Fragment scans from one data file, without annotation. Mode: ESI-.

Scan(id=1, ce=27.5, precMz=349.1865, mz=[59.013, 71.013, 101.023, 289.166], intensity=[100, 4, 3, 3])

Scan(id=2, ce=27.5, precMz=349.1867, mz=[57.033, 58.005, 59.012, 71.013, 71.068, 72.992, 73.028, 83.013, 85.028, 87.008, 89.023, 95.013, 99.008, 101.023, 113.023, 119.034, 131.034, 143.034, 161.045, 179.055, 187.133, 349.187], intensity=[3, 4, 97, 100, 3, 6, 9, 6, 24, 4, 75, 7, 4, 55, 33, 30, 4, 6, 20, 10, 12, 37])

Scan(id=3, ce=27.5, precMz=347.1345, mz=[59.013, 71.012, 72.992, 85.028, 89.023, 96.008, 101.023, 113.023, 125.096, 135.081, 153.091, 154.094, 169.086, 171.101, 197.081, 215.092, 257.103, 329.126, 347.135], intensity=[35, 15, 5, 2, 9, 2, 3, 2, 3, 6, 81, 3, 3, 6, 10, 53, 4, 2, 100])

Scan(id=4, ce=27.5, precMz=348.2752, mz=[59.012, 71.013, 93.867, 217.002, 313.706], intensity=[100, 3, 2, 3, 2])

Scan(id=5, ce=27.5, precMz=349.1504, mz=[59.013, 71.013, 85.028, 89.023, 137.096, 155.107, 171.102, 199.097, 201.113, 213.113, 217.108, 218.110, 259.118, 331.140, 349.150], intensity=[42, 9, 2, 5, 3, 39, 27, 9, 2, 3, 79, 3, 8, 2, 100])

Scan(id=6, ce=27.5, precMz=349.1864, mz=[55.017, 57.033, 58.005, 59.012, 71.012, 72.992, 73.028, 83.012, 85.028, 87.008, 89.023, 95.012, 99.008, 101.023, 113.023, 119.034, 143.034, 159.029, 161.045, 179.055, 187.133, 349.187], intensity=[4, 4, 4, 100, 92, 5, 17, 10, 29, 5, 57, 8, 6, 67, 34, 27, 5, 5, 24, 6, 8, 32])

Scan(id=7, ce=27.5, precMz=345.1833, mz=[59.012, 69.919, 78.958, 123.044, 142.893, 171.101, 186.855, 186.883, 186.955, 202.928, 202.987, 248.959, 290.971, 291.194, 309.207], intensity=[100, 72, 17, 56, 13, 25, 57, 31, 31, 14, 22, 42, 81, 17, 38])

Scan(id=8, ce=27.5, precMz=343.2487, mz=[59.013, 69.033, 70.069, 70.073, 99.080, 121.029, 121.101, 125.096, 127.112, 137.096, 139.112, 171.102, 172.106, 184.886, 193.123, 201.025, 211.133, 225.149, 243.160, 293.211, 328.131, 343.249], intensity=[5, 1, 1, 2, 4, 2, 5, 1, 2, 2, 1, 36, 1, 1, 9, 1, 2, 11, 4, 2, 3, 100])

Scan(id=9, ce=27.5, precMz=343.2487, mz=[59.013, 71.012, 109.028, 121.028, 121.101, 122.036, 137.096, 139.112, 171.102, 172.105, 184.886, 201.024, 328.131, 343.248], intensity=[7, 2, 1, 5, 9, 2, 2, 4, 64, 2, 2, 3, 5, 100])

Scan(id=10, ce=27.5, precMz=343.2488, mz=[59.013, 69.033, 83.049, 99.080, 121.028, 121.101, 125.096, 137.096, 171.102, 175.112, 193.123, 194.126, 201.025, 211.134, 225.149, 226.153, 243.160, 256.074, 271.098, 293.212, 328.132, 343.249], intensity=[5, 1, 1, 10, 2, 2, 2, 2, 20, 1, 16, 1, 1, 3, 21, 1, 8, 1, 2, 3, 2, 100])

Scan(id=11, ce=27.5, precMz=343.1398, mz=[59.013, 71.013, 89.023, 101.023, 121.028, 151.039, 177.055], intensity=[100, 5, 5, 3, 2, 2, 3])

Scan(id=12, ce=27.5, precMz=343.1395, mz=[59.013, 71.012, 89.023, 101.023, 113.023, 121.028], intensity=[100, 5, 5, 3, 3, 2])

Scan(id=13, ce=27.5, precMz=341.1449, mz=[59.012, 70.912, 70.916, 71.013, 72.992, 73.028, 85.028, 87.007, 89.023, 101.023, 113.023, 119.034, 119.070, 143.034, 144.029, 161.045, 179.055, 224.985, 225.089, 243.098, 281.124, 333.975], intensity=[100, 3, 5, 31, 3, 6, 9, 3, 30, 22, 15, 13, 3, 5, 4, 18, 13, 2, 4, 3, 44, 2])

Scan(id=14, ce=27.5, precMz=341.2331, mz=[59.012, 69.033, 71.012, 71.075, 83.049, 84.020, 89.023, 97.028, 97.065, 99.044, 119.034, 125.096, 137.096, 171.102, 172.105, 193.123, 211.133, 225.149, 226.152, 243.160, 291.197, 341.233], intensity=[3, 2, 2, 1, 1, 8, 2, 2, 10, 2, 1, 1, 1, 22, 1, 15, 4, 18, 1, 9, 2, 100])

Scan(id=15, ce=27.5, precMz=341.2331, mz=[59.012, 69.033, 71.012, 84.020, 85.028, 89.023, 97.028, 97.065, 99.044, 101.023, 113.023, 119.034, 119.049, 119.085, 143.034, 161.044, 171.102, 172.105, 179.055, 193.123, 225.149, 341.233], intensity=[33, 3, 25, 20, 3, 30, 7, 4, 5, 12, 10, 10, 3, 3, 3, 3, 60, 3, 11, 5, 7, 100])

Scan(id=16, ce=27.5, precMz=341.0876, mz=[59.012, 71.013, 89.023, 101.023, 134.036, 135.044, 136.047, 179.034, 180.037, 341.086], intensity=[8, 4, 4, 2, 3, 100, 3, 99, 4, 12])

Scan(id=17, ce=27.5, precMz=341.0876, mz=[59.012, 71.012, 73.028, 89.023, 101.023, 113.023, 119.049, 134.036, 135.044, 136.047, 138.055, 179.034, 180.037, 341.086], intensity=[11, 6, 3, 6, 4, 4, 4, 4, 98, 3, 2, 100, 4, 13])

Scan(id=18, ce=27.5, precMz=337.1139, mz=[59.012, 71.013, 89.023, 101.023, 113.023, 119.034, 119.049, 161.045, 163.039, 179.055], intensity=[100, 10, 16, 7, 5, 6, 6, 3, 18, 7])

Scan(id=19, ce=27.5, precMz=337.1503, mz=[59.013], intensity=[100])

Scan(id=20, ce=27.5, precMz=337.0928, mz=[85.028, 87.007, 93.033, 119.049, 163.039, 173.045, 191.055, 192.059], intensity=[6, 2, 7, 2, 2, 2, 100, 3])

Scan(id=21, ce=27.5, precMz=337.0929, mz=[85.028, 87.007, 93.033, 119.049, 127.039, 163.039, 173.045, 191.055, 192.059], intensity=[9, 3, 7, 2, 2, 3, 2, 100, 3])

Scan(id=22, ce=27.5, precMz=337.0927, mz=[85.028, 93.033, 111.044, 119.049, 120.053, 155.034, 163.039, 164.042, 173.044, 191.055, 337.092], intensity=[5, 6, 3, 85, 3, 3, 100, 2, 6, 35, 4])

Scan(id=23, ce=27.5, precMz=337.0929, mz=[59.013, 67.018, 71.013, 85.028, 93.033, 111.044, 119.049, 137.023, 155.034, 163.039, 173.045, 174.048, 191.055, 337.092], intensity=[10, 7, 4, 5, 33, 7, 26, 3, 3, 17, 100, 3, 28, 3])

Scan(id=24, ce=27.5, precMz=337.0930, mz=[59.013, 67.018, 71.013, 85.028, 93.033, 111.044, 119.049, 137.023, 155.034, 163.039, 173.045, 174.048, 191.055, 337.093], intensity=[5, 5, 3, 3, 27, 6, 24, 5, 4, 16, 100, 4, 29, 4])

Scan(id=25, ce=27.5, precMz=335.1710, mz=[59.013, 71.013, 85.028, 89.023, 127.112, 155.107, 157.123, 161.024, 185.117, 203.128, 204.132, 335.171], intensity=[18, 15, 3, 12, 8, 3, 31, 4, 3, 100, 5, 90])

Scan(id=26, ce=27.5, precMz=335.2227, mz=[57.033, 69.033, 71.049, 73.028, 83.049, 85.065, 97.065, 99.044, 107.049, 119.086, 137.096, 153.091, 167.107, 168.110, 181.087, 247.171, 317.211, 335.222], intensity=[4, 4, 1, 1, 2, 1, 13, 31, 1, 3, 8, 1, 15, 1, 2, 1, 1, 100])

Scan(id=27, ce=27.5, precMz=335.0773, mz=[59.013, 71.013, 73.028, 83.049, 93.033, 111.044, 133.028, 134.037, 135.044, 136.048, 137.023, 155.034, 161.023, 162.027, 173.045, 179.034, 180.038, 335.077], intensity=[4, 2, 3, 5, 34, 15, 37, 5, 96, 4, 13, 9, 100, 4, 4, 83, 3, 29])

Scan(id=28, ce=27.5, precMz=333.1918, mz=[59.012, 63.016, 71.012, 73.028, 101.024, 133.028, 170.048, 201.025, 201.112], intensity=[75, 11, 25, 11, 16, 15, 10, 15, 100])

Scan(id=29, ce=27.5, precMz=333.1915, mz=[59.013, 70.925, 71.012, 71.069, 89.024, 96.959, 101.023, 201.025, 201.113], intensity=[58, 22, 38, 9, 10, 16, 15, 25, 100])

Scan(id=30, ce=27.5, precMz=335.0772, mz=[59.012, 83.049, 93.033, 111.044, 133.029, 134.037, 135.044, 136.048, 137.023, 155.035, 161.023, 173.045, 179.034, 180.037, 335.077], intensity=[3, 3, 13, 5, 7, 6, 100, 4, 5, 3, 20, 2, 86, 3, 22])

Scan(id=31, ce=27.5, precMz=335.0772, mz=[59.012, 93.033, 111.044, 133.028, 134.036, 135.044, 136.048, 137.023, 161.023, 173.045, 179.034, 180.038, 191.034, 335.077], intensity=[3, 11, 4, 8, 5, 100, 5, 5, 22, 2, 82, 3, 3, 23])

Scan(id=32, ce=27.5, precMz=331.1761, mz=[59.013, 71.013, 73.028, 83.013, 85.028, 89.023, 99.007, 101.023, 113.023, 119.034, 131.034, 161.045, 213.149, 289.166], intensity=[100, 20, 6, 2, 9, 6, 2, 13, 9, 3, 2, 7, 7, 2])

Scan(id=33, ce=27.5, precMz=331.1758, mz=[57.033, 58.005, 59.012, 71.012, 72.992, 73.028, 83.013, 85.028, 87.007, 89.023, 95.013, 99.008, 101.023, 113.023, 119.034, 131.034, 143.034, 151.003, 161.045, 178.998, 179.056], intensity=[2, 6, 100, 81, 7, 5, 4, 17, 4, 78, 6, 3, 39, 30, 27, 3, 3, 3, 4, 2, 2])

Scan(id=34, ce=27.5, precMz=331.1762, mz=[55.018, 58.005, 59.013, 71.013, 72.992, 73.028, 83.013, 85.028, 87.007, 89.023, 95.013, 101.023, 113.023, 119.034, 131.034, 143.033, 161.045], intensity=[2, 5, 100, 70, 6, 4, 3, 14, 4, 74, 4, 37, 27, 28, 2, 2, 2])

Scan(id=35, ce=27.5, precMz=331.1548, mz=[133.028, 134.037, 135.044, 136.048, 137.023, 151.076, 161.024, 162.027, 169.123, 179.034, 313.142, 331.155], intensity=[16, 3, 50, 2, 2, 2, 67, 2, 1, 6, 2, 100])

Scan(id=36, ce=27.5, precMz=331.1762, mz=[55.017, 57.033, 58.005, 59.012, 71.013, 72.992, 73.028, 83.012, 85.028, 87.008, 89.023, 95.012, 99.008, 101.023, 113.023, 119.034, 131.034, 143.034, 159.029, 161.045, 173.045, 179.055], intensity=[4, 4, 4, 100, 96, 5, 13, 6, 23, 4, 94, 6, 3, 60, 42, 42, 4, 5, 3, 10, 2, 3])

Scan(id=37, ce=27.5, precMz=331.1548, mz=[133.028, 134.037, 135.044, 137.023, 151.112, 161.023, 162.027, 178.026, 179.034, 331.155], intensity=[17, 2, 15, 3, 4, 83, 4, 2, 8, 100])

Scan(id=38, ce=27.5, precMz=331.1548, mz=[59.012, 96.959, 133.028, 134.037, 135.044, 136.047, 137.024, 139.039, 161.023, 178.026, 179.034, 180.038, 331.155], intensity=[1, 4, 7, 4, 33, 1, 3, 1, 21, 1, 25, 1, 100])

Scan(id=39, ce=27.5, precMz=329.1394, mz=[59.013, 96.008, 98.024, 121.028, 122.037, 130.086, 137.023, 147.044, 149.024, 150.031, 158.036, 159.044, 160.052, 161.060, 163.039, 164.047, 173.060, 175.076, 177.055, 178.063, 193.086, 329.139], intensity=[10, 9, 4, 14, 4, 4, 3, 9, 5, 18, 12, 35, 79, 32, 16, 11, 7, 61, 18, 10, 10, 100])

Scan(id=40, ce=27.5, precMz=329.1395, mz=[59.012, 121.028, 122.037, 131.049, 136.052, 143.049, 147.044, 149.023, 150.031, 158.036, 159.044, 160.052, 161.060, 163.039, 164.047, 173.060, 175.076, 176.079, 177.055, 178.063, 193.086, 329.139], intensity=[4, 12, 5, 3, 3, 3, 9, 5, 20, 12, 40, 89, 34, 16, 14, 11, 69, 4, 18, 11, 9, 100])

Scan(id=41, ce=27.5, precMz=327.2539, mz=[59.012, 70.992, 81.033, 83.049, 85.084, 185.007, 209.066, 235.206, 250.287, 253.217], intensity=[100, 6, 14, 35, 6, 9, 8, 24, 7, 70])

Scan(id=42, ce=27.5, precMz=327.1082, mz=[59.013, 71.013, 72.992, 85.028, 89.023, 101.023, 113.023, 119.034, 119.049, 123.044, 147.044, 148.048, 165.055, 327.108], intensity=[34, 21, 4, 5, 18, 12, 7, 7, 5, 2, 100, 2, 15, 44])

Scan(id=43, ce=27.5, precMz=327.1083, mz=[59.012, 69.907, 71.012, 73.028, 83.013, 85.028, 89.023, 101.023, 113.023, 119.034, 125.023, 131.034, 143.034, 149.044, 161.045, 165.055], intensity=[100, 4, 42, 60, 17, 4, 7, 44, 13, 3, 2, 4, 3, 5, 9, 7])

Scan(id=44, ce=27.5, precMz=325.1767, mz=[59.013, 80.049, 83.013, 96.044, 110.060, 111.063, 114.091, 142.087, 168.102, 170.118, 196.097, 263.176, 281.187, 282.191, 307.166, 325.176], intensity=[3, 73, 18, 29, 100, 2, 3, 3, 14, 10, 12, 5, 39, 3, 10, 25])

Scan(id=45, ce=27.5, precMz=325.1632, mz=[59.012, 69.033, 69.877, 71.013, 71.049, 109.065, 123.081, 165.128, 171.101, 183.138, 185.117, 193.122, 197.118, 201.112, 209.118, 211.133, 212.137, 213.113, 233.115, 234.119, 237.149, 307.192], intensity=[26, 4, 5, 4, 3, 5, 3, 8, 6, 7, 4, 3, 14, 4, 3, 95, 6, 5, 100, 8, 5, 3])

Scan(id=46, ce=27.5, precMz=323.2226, mz=[59.013, 71.012, 85.028, 85.065, 89.023, 101.023, 113.023, 113.095, 151.112, 161.044, 171.102, 193.159, 205.124, 209.154, 220.147, 221.153, 223.042, 225.149, 237.149, 305.212, 321.205, 323.222], intensity=[12, 2, 1, 2, 1, 1, 1, 1, 2, 1, 7, 2, 1, 1, 3, 1, 1, 1, 17, 7, 1, 100])

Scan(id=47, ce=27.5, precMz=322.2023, mz=[58.028, 128.107, 130.086, 131.090, 322.202], intensity=[2, 7, 100, 2, 29])

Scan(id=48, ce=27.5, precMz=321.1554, mz=[59.012, 71.012, 73.028, 83.013, 85.028, 99.008, 101.023, 113.023, 147.044, 161.044, 279.145], intensity=[100, 13, 5, 2, 7, 2, 11, 4, 15, 6, 12])

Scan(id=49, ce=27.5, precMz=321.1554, mz=[59.012, 71.013, 73.028, 83.013, 85.028, 101.023, 113.023, 161.045, 279.145], intensity=[100, 15, 5, 4, 8, 12, 7, 8, 16])

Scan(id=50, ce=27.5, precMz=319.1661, mz=[58.028, 59.013, 72.008, 82.065, 91.054, 112.076, 118.065, 126.091, 129.102, 135.044, 147.044, 153.103, 154.086, 164.071, 165.074, 171.113, 172.116, 233.165, 234.168, 275.176, 277.155, 319.166], intensity=[6, 7, 5, 2, 8, 4, 2, 1, 70, 2, 28, 3, 10, 66, 2, 56, 2, 37, 2, 7, 4, 100])

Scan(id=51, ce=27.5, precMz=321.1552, mz=[55.017, 58.005, 59.012, 71.012, 72.992, 85.028, 87.008, 89.023, 95.013, 101.023, 113.023, 113.096, 119.034, 141.091, 143.107, 155.107, 159.102, 160.106, 201.113, 321.155], intensity=[1, 2, 37, 17, 2, 4, 2, 12, 2, 12, 5, 23, 5, 5, 2, 2, 55, 2, 2, 100])

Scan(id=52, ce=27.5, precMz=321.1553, mz=[59.013, 71.012, 89.023], intensity=[100, 3, 4])

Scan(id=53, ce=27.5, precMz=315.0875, mz=[107.013, 108.021, 136.016, 164.011, 165.018, 179.034, 180.037, 196.001, 315.087], intensity=[4, 11, 12, 28, 2, 100, 4, 13, 5])

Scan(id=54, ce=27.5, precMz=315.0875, mz=[59.012, 71.013, 85.028, 101.023, 107.013, 108.021, 113.023, 136.016, 164.011, 165.018, 179.034, 180.038, 196.001, 315.088], intensity=[4, 6, 2, 4, 4, 10, 2, 12, 25, 2, 100, 4, 16, 4])

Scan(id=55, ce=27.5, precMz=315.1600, mz=[133.028, 134.036, 135.044, 137.023, 139.039, 161.023, 162.027, 178.026, 179.034, 315.160], intensity=[14, 5, 7, 3, 1, 52, 2, 1, 4, 100])

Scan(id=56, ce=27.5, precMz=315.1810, mz=[55.018, 57.033, 58.005, 59.012, 71.013, 72.992, 73.028, 83.013, 85.028, 87.008, 89.023, 95.012, 99.008, 101.023, 113.023, 119.034, 143.034, 159.029, 161.045], intensity=[6, 7, 3, 54, 100, 4, 26, 9, 41, 2, 23, 7, 12, 50, 36, 7, 2, 5, 19])

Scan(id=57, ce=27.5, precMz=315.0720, mz=[71.013, 95.013, 108.020, 109.028, 121.029, 152.011, 153.018, 315.072], intensity=[3, 2, 100, 28, 2, 63, 29, 65])

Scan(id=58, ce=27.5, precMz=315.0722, mz=[71.012, 85.028, 95.013, 108.020, 109.028, 123.007, 144.029, 152.010, 153.018, 163.039, 165.018, 225.088, 315.072], intensity=[3, 3, 2, 79, 31, 2, 3, 58, 38, 2, 3, 2, 100])

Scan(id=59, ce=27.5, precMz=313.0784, mz=[59.012, 74.989, 75.961, 89.023, 91.021, 93.000, 297.048], intensity=[9, 19, 2, 2, 100, 32, 3])

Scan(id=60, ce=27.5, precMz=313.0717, mz=[121.028, 122.032, 181.065, 225.055, 313.071], intensity=[100, 3, 5, 8, 14])

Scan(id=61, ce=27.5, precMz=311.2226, mz=[59.012, 69.033, 71.012, 97.065, 142.966, 160.976, 168.915, 183.138, 191.019, 193.123, 195.138, 211.133, 213.149, 214.153, 251.112, 263.201, 264.203, 275.201, 281.211, 293.212, 311.223], intensity=[10, 1, 1, 16, 1, 1, 2, 13, 1, 1, 48, 30, 22, 2, 1, 16, 1, 2, 3, 3, 100])

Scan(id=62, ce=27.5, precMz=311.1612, mz=[83.012, 96.044, 97.047, 114.091, 168.102, 170.118, 196.097, 267.171, 293.150, 311.161], intensity=[6, 100, 2, 5, 5, 4, 6, 17, 5, 11])

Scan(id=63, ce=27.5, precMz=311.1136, mz=[59.012, 71.013, 101.023], intensity=[100, 4, 2])

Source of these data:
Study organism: Hemerocallis fulva
Acquired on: Q Exactive
Title: Reference metabolome of Hemerocallis fulva, several tissues, redundant spectra removed
